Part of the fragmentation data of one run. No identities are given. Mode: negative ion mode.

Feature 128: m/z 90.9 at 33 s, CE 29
Product m/z:
58.9 88.8 90.8
RA:
1 1 100

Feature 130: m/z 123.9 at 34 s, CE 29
Product m/z:
59.9 61.6 79.5 90.8 104.8 105.8 123.8
RA:
4 100 78 1 8 3 32

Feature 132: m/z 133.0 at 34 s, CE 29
Product m/z:
70.9 86.9 114.8 132.8
RA:
1 1 13 100

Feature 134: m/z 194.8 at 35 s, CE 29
Product m/z:
96.6 132.9 176.8
RA:
100 22 1

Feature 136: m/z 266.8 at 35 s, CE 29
Product m/z:
132.8
RA:
100

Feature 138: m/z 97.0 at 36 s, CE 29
Product m/z:
78.9 96.7
RA:
1 100

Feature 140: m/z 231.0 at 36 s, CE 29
Product m/z:
96.8 132.9
RA:
100 3

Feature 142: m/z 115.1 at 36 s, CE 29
Product m/z:
70.9 114.9
RA:
4 100

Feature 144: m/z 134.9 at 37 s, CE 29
Product m/z:
71.9 115.9 117.0 135.0
RA:
1 48 4 100

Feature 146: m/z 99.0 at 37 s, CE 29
Product m/z:
54.8 98.9
RA:
2 100

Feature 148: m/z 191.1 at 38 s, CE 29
Product m/z:
84.8 86.8 92.9 108.9 110.9 127.0 127.9 128.9 144.9 146.9 147.9 148.8 149.9 153.1 154.8 170.9 172.9 190.9
RA:
61 14 38 17 36 88 4 32 6 63 14 47 8 4 12 22 87 100

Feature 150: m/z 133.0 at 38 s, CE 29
Product m/z:
86.9 88.0 114.8 132.9
RA:
1 1 19 100

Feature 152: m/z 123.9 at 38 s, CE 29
Product m/z:
61.7 79.6 123.8
RA:
100 78 57

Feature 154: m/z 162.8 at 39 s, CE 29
Product m/z:
61.7 117.8 118.7 162.9
RA:
38 100 6 57

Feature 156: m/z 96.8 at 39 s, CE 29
Product m/z:
52.8 96.8
RA:
2 100

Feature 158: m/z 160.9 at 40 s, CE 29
Product m/z:
116.7
RA:
100

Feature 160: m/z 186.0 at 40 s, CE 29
Product m/z:
90.9 91.8 93.0 116.1 117.1 122.0 123.0 123.9 135.0 136.0 145.9 147.0 147.9 149.0 155.0 165.9 166.9 167.9
RA:
21 32 24 15 15 18 21 55 10 9 11 49 53 17 11 30 100 64

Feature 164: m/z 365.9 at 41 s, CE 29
Product m/z:
112.9 118.9 124.0 131.0 143.0 160.9 178.9 179.8 183.9 185.0 186.1 204.1 246.2 276.0 303.2 303.9 306.1 348.1
RA:
2 2 2 1 4 6 100 3 1 10 27 1 1 10 1 2 3 1

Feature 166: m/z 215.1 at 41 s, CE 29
Product m/z:
118.9 142.8 160.9 178.8
RA:
1 1 3 100

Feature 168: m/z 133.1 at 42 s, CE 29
Product m/z:
86.9 114.8 132.9
RA:
1 15 100

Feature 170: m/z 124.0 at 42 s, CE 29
Product m/z:
59.3 61.7 79.5 91.9 92.9 103.7 104.8 105.9 123.8
RA:
1 100 80 5 2 8 15 2 12

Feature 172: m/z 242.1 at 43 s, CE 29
Product m/z:
157.1 158.7 169.0 172.1 184.9 196.9 198.0 198.9 211.0 211.9 212.9 214.8 216.9 222.9 223.9 225.1 225.8 242.0
RA:
14 22 16 12 26 41 44 27 100 50 24 24 46 65 40 25 12 30

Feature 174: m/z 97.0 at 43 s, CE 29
Product m/z:
52.8 96.8
RA:
2 100

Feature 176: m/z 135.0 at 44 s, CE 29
Product m/z:
74.7 88.8 90.8 115.9 116.8 134.9
RA:
4 7 66 8 16 100

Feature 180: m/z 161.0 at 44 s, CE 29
Product m/z:
101.0 112.9 116.8 129.8 130.9 132.9 160.9
RA:
1 2 100 1 2 1 3

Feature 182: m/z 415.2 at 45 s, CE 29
Product m/z:
124.8 130.9 142.9 148.8 160.9 178.8 185.0 221.0 235.1 245.0 253.1 263.0 280.8 287.1 305.1 323.2 341.0 397.1
RA:
13 9 34 4 29 100 6 19 89 4 62 25 3 32 38 18 3 27

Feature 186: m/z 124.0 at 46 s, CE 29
Product m/z:
61.7 79.1 79.8 104.9 123.7
RA:
100 20 54 2 23

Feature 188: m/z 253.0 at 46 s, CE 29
Product m/z:
84.8 86.9 88.9 96.8 100.8 106.6 112.8 118.8 124.9 130.9 143.0 148.8 160.8 162.0 178.9 190.8 208.9 235.0
RA:
2 3 18 1 24 2 31 19 3 10 29 3 100 1 44 2 2 2

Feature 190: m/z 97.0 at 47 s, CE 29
Product m/z:
52.8 96.6
RA:
2 100

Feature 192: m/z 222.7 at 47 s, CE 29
Product m/z:
100.8 122.0 159.5 160.1 160.9 166.9 176.8 178.7 186.0 195.0 199.9 203.8 204.7 205.9 208.9 210.1 222.8
RA:
2 12 6 22 1 3 3 100 7 1 3 3 10 1 5 1 15

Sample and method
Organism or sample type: Nicotiana tabacum
Material: leaf
Strain: White Burley
Method: LC-MS negative ion mode, Thermo LTQ
Dataset: M-CMV infected Nicotiana tabacum
Repository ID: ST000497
